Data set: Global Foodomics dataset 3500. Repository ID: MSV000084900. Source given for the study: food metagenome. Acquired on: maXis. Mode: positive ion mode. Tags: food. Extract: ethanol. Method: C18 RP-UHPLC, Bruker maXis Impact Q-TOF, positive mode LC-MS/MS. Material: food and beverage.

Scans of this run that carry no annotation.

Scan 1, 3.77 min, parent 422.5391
```
98.976, 12
100.990, 12
112.991, 15
131.001, 100
149.009, 15
167.021, 9
393.962, 8
```

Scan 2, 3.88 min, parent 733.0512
```
131.002, 35
149.011, 29
377.017, 47
602.021, 16
622.029, 100
623.038, 15
644.015, 37
```

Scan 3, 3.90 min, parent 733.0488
```
115.036, 10
131.001, 53
149.012, 10
167.021, 7
377.019, 50
397.032, 7
602.023, 24
622.030, 100
623.024, 17
644.013, 41
```

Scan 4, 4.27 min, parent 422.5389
```
58.962, 14
98.976, 13
112.990, 21
131.001, 100
149.012, 52
289.947, 12
393.966, 12
```

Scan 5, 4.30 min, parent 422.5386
```
98.974, 13
112.991, 25
131.001, 100
132.006, 10
149.011, 31
151.009, 10
267.935, 9
```

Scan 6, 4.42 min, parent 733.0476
```
115.036, 8
131.002, 31
149.011, 37
377.018, 70
602.019, 16
622.030, 100
623.027, 19
644.010, 51
645.017, 9
```

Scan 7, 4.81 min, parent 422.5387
```
86.975, 10
98.975, 15
112.991, 14
131.002, 100
149.012, 47
351.961, 9
393.968, 13
```

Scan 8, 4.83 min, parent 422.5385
```
98.976, 20
112.992, 22
116.984, 11
131.002, 100
149.012, 40
393.974, 9
413.973, 11
415.969, 19
```

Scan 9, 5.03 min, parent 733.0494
```
131.001, 46
132.007, 10
149.010, 29
377.016, 57
602.024, 8
622.030, 100
623.026, 22
644.008, 70
645.009, 15
```

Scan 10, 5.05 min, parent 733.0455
```
115.037, 22
131.001, 40
149.013, 20
377.014, 40
602.025, 9
622.029, 100
623.028, 14
644.014, 51
645.013, 10
```

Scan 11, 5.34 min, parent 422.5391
```
82.981, 8
112.992, 7
131.001, 100
132.004, 7
149.013, 36
373.963, 7
415.981, 8
```

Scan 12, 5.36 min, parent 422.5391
```
98.978, 17
112.990, 28
131.001, 100
132.006, 9
149.011, 27
167.020, 10
331.959, 9
349.968, 9
351.964, 10
393.966, 8
413.981, 10
415.972, 9
```

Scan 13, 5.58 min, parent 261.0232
```
98.977, 7
112.991, 11
131.001, 100
149.012, 49
166.979, 5
167.023, 8
168.973, 5
```

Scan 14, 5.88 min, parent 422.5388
```
112.990, 10
131.001, 100
149.012, 58
393.972, 19
```

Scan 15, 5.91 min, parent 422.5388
```
98.974, 13
131.000, 100
149.012, 18
269.942, 10
393.972, 13
```

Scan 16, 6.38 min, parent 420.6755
```
98.977, 18
112.992, 22
131.001, 100
149.010, 40
```

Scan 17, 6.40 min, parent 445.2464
```
241.073, 10
259.086, 16
335.189, 19
336.197, 5
353.200, 100
354.200, 25
371.210, 29
372.212, 7
```

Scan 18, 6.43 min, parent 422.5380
```
112.987, 12
131.001, 100
149.013, 26
151.010, 14
268.995, 12
276.985, 12
```

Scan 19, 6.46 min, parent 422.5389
```
95.084, 16
98.975, 22
112.991, 27
131.001, 100
136.932, 27
149.011, 37
188.090, 18
196.950, 17
210.964, 19
239.998, 31
258.006, 16
314.040, 16
350.032, 16
415.030, 20
```

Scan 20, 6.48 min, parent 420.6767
```
131.002, 100
149.013, 44
221.979, 13
239.996, 21
258.005, 20
296.015, 14
```

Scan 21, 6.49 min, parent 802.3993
```
140.070, 7
152.068, 13
188.091, 10
220.037, 11
294.077, 8
337.275, 100
338.275, 23
538.296, 11
556.303, 96
557.306, 32
558.311, 7
586.314, 12
604.325, 11
802.404, 8
```

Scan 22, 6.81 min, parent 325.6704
```
104.106, 34
112.991, 23
124.999, 11
131.001, 23
136.932, 15
162.946, 28
180.959, 12
184.072, 100
192.953, 15
210.969, 14
222.018, 11
228.982, 16
240.098, 18
319.193, 15
```

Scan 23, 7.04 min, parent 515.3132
```
86.098, 4
104.107, 42
146.981, 13
162.947, 3
184.073, 6
313.272, 29
314.278, 4
415.220, 3
459.248, 100
460.251, 14
478.331, 12
479.332, 3
485.775, 5
515.310, 6
```

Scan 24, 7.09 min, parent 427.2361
```
131.000, 4
240.101, 5
317.177, 67
318.181, 14
335.189, 100
336.190, 17
337.194, 6
353.197, 15
354.203, 4
```

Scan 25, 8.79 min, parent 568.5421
```
113.095, 5
170.153, 46
171.156, 7
184.169, 7
282.281, 22
299.305, 5
310.313, 26
311.313, 6
327.336, 6
382.370, 8
383.372, 4
551.529, 4
568.543, 100
```

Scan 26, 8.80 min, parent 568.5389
```
170.154, 61
171.157, 3
184.164, 3
282.280, 13
283.285, 6
299.304, 4
310.309, 20
311.314, 6
327.331, 4
382.369, 4
383.371, 2
456.460, 2
568.542, 100
```

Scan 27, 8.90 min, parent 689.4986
```
304.268, 3
409.259, 3
686.473, 4
687.484, 22
689.497, 100
```

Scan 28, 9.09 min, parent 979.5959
```
306.278, 2
575.505, 1
615.500, 1
683.356, 2
684.367, 1
699.364, 2
700.357, 1
979.596, 100
```

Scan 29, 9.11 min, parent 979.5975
```
306.277, 9
307.281, 2
575.505, 5
576.505, 3
683.357, 3
699.355, 3
977.569, 3
979.597, 100
```

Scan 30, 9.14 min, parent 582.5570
```
127.113, 5
182.156, 3
184.073, 4
184.169, 54
185.171, 6
382.369, 7
397.375, 3
456.448, 3
558.012, 3
565.542, 3
580.537, 5
582.557, 100
```

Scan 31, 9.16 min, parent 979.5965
```
306.278, 10
307.281, 2
308.294, 2
575.499, 7
576.504, 3
683.356, 6
699.353, 4
977.581, 79
979.596, 100
```

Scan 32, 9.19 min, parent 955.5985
```
179.143, 19
259.203, 8
277.215, 48
278.217, 7
333.245, 6
335.258, 6
337.274, 80
338.275, 11
351.255, 82
352.256, 16
613.483, 100
614.487, 38
615.491, 12
631.490, 8
```

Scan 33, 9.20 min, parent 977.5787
```
306.278, 6
575.511, 3
597.423, 4
683.360, 3
697.343, 3
699.362, 3
977.583, 100
```

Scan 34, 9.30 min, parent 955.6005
```
107.085, 4
151.111, 9
231.210, 6
277.216, 87
278.219, 15
337.275, 51
338.277, 17
351.255, 52
352.261, 13
613.481, 100
614.486, 38
615.486, 10
631.489, 7
955.597, 70
```

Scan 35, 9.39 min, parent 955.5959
```
277.223, 2
335.263, 2
339.291, 2
659.357, 2
699.355, 4
700.356, 1
953.578, 2
955.597, 100
```

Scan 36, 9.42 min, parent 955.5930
```
337.273, 2
613.483, 2
659.366, 1
699.356, 3
955.598, 100
```

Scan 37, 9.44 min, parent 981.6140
```
306.280, 19
307.276, 3
308.294, 3
575.507, 8
576.507, 3
683.367, 3
685.374, 3
699.356, 3
977.574, 3
979.599, 81
979.693, 4
981.612, 100
```

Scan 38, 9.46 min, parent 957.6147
```
261.221, 7
279.230, 23
280.236, 5
335.257, 9
337.274, 100
338.278, 26
353.268, 42
354.270, 10
615.500, 39
616.503, 16
777.554, 7
778.561, 5
954.587, 8
955.596, 17
```

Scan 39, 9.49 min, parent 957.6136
```
261.221, 21
279.233, 39
335.259, 13
337.273, 96
338.276, 29
353.268, 60
354.272, 12
615.496, 53
616.502, 22
777.552, 16
953.580, 36
954.585, 41
955.596, 100
957.606, 16
```

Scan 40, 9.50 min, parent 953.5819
```
261.217, 12
279.231, 24
335.260, 11
337.274, 100
338.280, 8
353.268, 45
354.271, 11
615.496, 46
616.506, 12
633.513, 7
759.538, 7
777.552, 7
778.564, 5
953.581, 54
```

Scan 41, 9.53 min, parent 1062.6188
```
152.070, 5
220.037, 28
250.048, 4
430.101, 4
448.122, 4
466.134, 10
597.490, 100
598.491, 45
599.490, 14
816.515, 21
817.531, 9
847.529, 4
1026.601, 6
```

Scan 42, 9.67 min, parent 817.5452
```
184.072, 6
185.079, 1
337.273, 1
338.277, 1
521.311, 6
522.316, 2
537.304, 6
538.305, 2
817.544, 100
```

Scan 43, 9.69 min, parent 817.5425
```
184.072, 16
185.078, 2
306.279, 1
337.270, 2
521.307, 7
537.308, 5
538.304, 2
817.544, 100
```

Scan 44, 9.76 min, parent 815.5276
```
163.044, 1
184.072, 18
185.077, 2
306.287, 1
521.310, 10
522.305, 1
535.286, 5
536.285, 2
537.297, 1
815.529, 100
```

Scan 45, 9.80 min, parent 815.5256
```
163.038, 15
164.043, 7
184.073, 100
185.079, 11
521.304, 10
522.313, 5
535.294, 12
815.528, 73
```

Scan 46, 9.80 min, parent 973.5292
```
145.028, 5
163.038, 100
164.044, 9
306.282, 6
399.109, 11
400.113, 3
575.506, 2
793.488, 20
794.495, 12
795.499, 4
```

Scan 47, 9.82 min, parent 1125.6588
```
337.278, 2
338.279, 1
618.519, 1
845.407, 2
846.416, 1
1125.656, 100
```

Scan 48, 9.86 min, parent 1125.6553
```
955.605, 3
1125.654, 100
```

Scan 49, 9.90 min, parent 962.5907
```
681.344, 6
682.352, 2
683.360, 5
684.368, 2
799.540, 1
962.591, 100
```

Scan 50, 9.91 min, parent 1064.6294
```
152.071, 3
220.037, 15
250.046, 2
263.237, 3
430.114, 2
448.122, 3
466.133, 7
599.503, 100
600.505, 41
601.511, 10
818.533, 18
819.538, 8
848.541, 4
1064.623, 6
```

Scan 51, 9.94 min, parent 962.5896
```
681.345, 7
682.346, 2
683.362, 4
684.362, 1
799.540, 1
962.590, 100
```

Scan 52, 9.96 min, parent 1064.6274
```
152.070, 4
220.036, 12
250.048, 3
263.237, 3
430.110, 4
448.122, 5
466.131, 8
599.504, 100
600.508, 41
601.514, 9
818.534, 16
819.537, 9
1046.618, 3
1064.632, 6
```

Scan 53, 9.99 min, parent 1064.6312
```
152.070, 6
220.037, 11
250.048, 5
263.236, 4
430.111, 5
448.123, 4
466.134, 8
599.503, 100
600.505, 41
601.511, 7
736.537, 3
818.530, 16
819.532, 10
1064.631, 7
```

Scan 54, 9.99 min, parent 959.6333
```
261.222, 100
335.258, 19
351.251, 18
353.270, 53
673.504, 28
681.354, 14
682.343, 14
736.536, 46
737.542, 12
793.526, 13
819.564, 21
```

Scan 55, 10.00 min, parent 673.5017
```
184.073, 6
337.236, 8
338.237, 2
393.261, 3
394.263, 1
671.485, 4
673.502, 100
```

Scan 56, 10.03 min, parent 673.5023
```
184.073, 39
185.076, 1
319.228, 1
335.218, 1
337.235, 9
337.274, 2
338.238, 2
375.245, 1
393.263, 6
394.262, 1
671.488, 13
673.502, 100
```

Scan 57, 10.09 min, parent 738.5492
```
304.264, 1
738.549, 100
```

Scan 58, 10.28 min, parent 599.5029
```
81.071, 6
109.101, 4
123.119, 5
137.133, 7
161.133, 5
263.236, 4
301.210, 3
306.278, 6
319.223, 100
320.228, 15
321.230, 4
543.484, 6
597.445, 6
599.494, 52
```

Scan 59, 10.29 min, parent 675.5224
```
125.003, 2
184.073, 45
185.075, 5
339.248, 4
340.251, 2
395.278, 1
396.280, 1
673.505, 6
675.517, 100
```

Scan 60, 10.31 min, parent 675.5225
```
184.073, 100
185.073, 6
337.273, 3
339.247, 5
395.273, 3
575.509, 3
673.500, 9
675.516, 70
```

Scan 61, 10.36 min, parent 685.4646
```
264.270, 3
685.465, 100
```

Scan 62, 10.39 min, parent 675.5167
```
163.038, 2
184.073, 28
185.076, 3
284.809, 1
335.219, 1
337.238, 9
338.233, 2
339.290, 1
393.258, 6
394.267, 1
673.501, 27
675.517, 100
```

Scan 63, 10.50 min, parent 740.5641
```
250.254, 3
262.253, 22
263.254, 2
280.264, 4
281.048, 3
299.061, 3
359.029, 2
544.508, 7
545.511, 2
546.525, 2
562.518, 5
597.480, 2
724.579, 2
740.564, 100
```

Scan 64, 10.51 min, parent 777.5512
```
184.072, 21
223.063, 27
281.051, 19
299.062, 23
335.254, 15
337.273, 23
341.018, 22
342.019, 13
355.071, 100
356.072, 30
357.064, 18
359.029, 22
371.101, 26
429.087, 15
```

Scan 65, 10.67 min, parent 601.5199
```
95.085, 7
109.103, 6
149.135, 5
163.037, 7
263.237, 6
265.249, 5
545.494, 5
599.504, 6
601.528, 100
```

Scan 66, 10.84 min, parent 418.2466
```
122.072, 8
123.081, 4
135.082, 3
138.066, 4
150.067, 53
151.075, 100
152.078, 19
163.074, 4
164.085, 7
165.088, 4
177.091, 8
191.105, 38
192.108, 7
416.363, 46
```

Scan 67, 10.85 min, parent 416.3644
```
107.048, 3
122.071, 9
123.080, 5
135.081, 4
149.097, 3
150.067, 59
151.075, 100
152.078, 9
163.071, 4
164.081, 4
177.091, 8
191.107, 25
192.110, 3
416.364, 32
```

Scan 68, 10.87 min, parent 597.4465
```
596.387, 2
597.450, 100
```

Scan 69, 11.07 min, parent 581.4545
```
279.235, 6
301.213, 100
302.214, 18
303.228, 32
304.232, 8
581.451, 5
```

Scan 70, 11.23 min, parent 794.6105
```
794.612, 100
```

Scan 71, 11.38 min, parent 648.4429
```
647.425, 43
647.481, 10
647.757, 30
648.103, 100
648.438, 96
648.774, 48
```

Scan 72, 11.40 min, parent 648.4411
```
587.461, 11
648.437, 100
```

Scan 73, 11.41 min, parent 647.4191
```
363.137, 11
365.153, 13
587.453, 12
588.471, 14
645.505, 13
647.422, 100
```

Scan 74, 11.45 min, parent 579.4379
```
301.213, 29
302.219, 7
323.198, 33
324.200, 6
579.439, 100
```

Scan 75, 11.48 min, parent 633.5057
```
321.231, 5
323.189, 4
633.506, 100
```

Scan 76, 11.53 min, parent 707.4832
```
90.976, 2
639.495, 100
640.500, 43
641.501, 11
```

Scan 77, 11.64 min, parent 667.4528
```
651.441, 6
651.776, 4
667.451, 100
```

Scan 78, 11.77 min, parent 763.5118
```
101.071, 100
102.073, 6
120.965, 7
164.007, 18
599.506, 11
600.506, 3
621.446, 4
621.484, 14
622.494, 8
719.460, 6
763.502, 8
```

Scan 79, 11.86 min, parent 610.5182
```
328.263, 4
610.518, 100
```

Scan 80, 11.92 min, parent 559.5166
```
559.391, 3
559.519, 100
```

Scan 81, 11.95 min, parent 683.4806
```
90.977, 3
325.212, 3
615.496, 100
616.501, 40
617.504, 7
```

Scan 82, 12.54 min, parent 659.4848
```
90.978, 5
591.496, 100
592.425, 3
592.496, 29
593.508, 6
657.502, 12
```

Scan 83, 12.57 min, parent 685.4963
```
90.977, 3
617.513, 100
618.515, 34
619.520, 11
```

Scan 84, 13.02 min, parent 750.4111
```
693.349, 3
709.381, 100
710.385, 45
711.383, 48
712.383, 18
713.394, 2
750.408, 2
```

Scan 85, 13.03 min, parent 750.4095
```
693.351, 3
709.380, 100
710.385, 51
711.381, 46
712.386, 19
713.383, 3
```

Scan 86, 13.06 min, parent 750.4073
```
709.382, 100
710.385, 47
711.381, 50
712.384, 18
713.387, 3
750.405, 2
```

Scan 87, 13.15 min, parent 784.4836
```
158.964, 8
167.978, 7
184.075, 15
200.951, 6
226.949, 23
294.934, 5
325.213, 6
362.929, 6
439.222, 12
459.187, 5
461.204, 11
504.244, 11
782.468, 28
784.486, 100
```

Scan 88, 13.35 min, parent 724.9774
```
248.904, 3
582.017, 7
602.029, 8
637.927, 3
681.959, 12
683.947, 8
701.961, 100
702.965, 13
703.960, 42
704.967, 4
711.957, 31
712.958, 5
713.954, 16
724.974, 9
```

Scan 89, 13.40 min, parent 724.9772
```
582.014, 6
602.024, 4
637.945, 3
681.953, 9
683.952, 6
701.961, 100
702.965, 18
703.960, 48
704.965, 6
711.958, 31
712.967, 4
713.956, 12
714.956, 4
724.983, 8
```

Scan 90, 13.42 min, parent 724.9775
```
582.015, 8
602.021, 8
622.029, 2
681.957, 13
682.959, 2
683.949, 6
701.961, 100
702.964, 15
703.961, 38
704.973, 6
711.953, 29
712.958, 5
713.954, 9
724.979, 5
```

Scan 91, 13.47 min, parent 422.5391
```
98.976, 12
112.991, 17
131.002, 100
149.012, 35
167.023, 15
```

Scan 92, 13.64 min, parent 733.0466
```
115.036, 13
131.001, 40
149.013, 20
377.017, 55
602.023, 12
622.030, 100
623.042, 20
644.009, 79
```

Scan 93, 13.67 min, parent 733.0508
```
131.002, 44
149.011, 22
377.016, 32
397.031, 9
602.017, 12
622.030, 100
623.037, 19
624.042, 9
644.009, 72
```

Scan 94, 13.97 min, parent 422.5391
```
131.002, 100
149.010, 22
296.493, 13
297.490, 28
310.491, 13
```
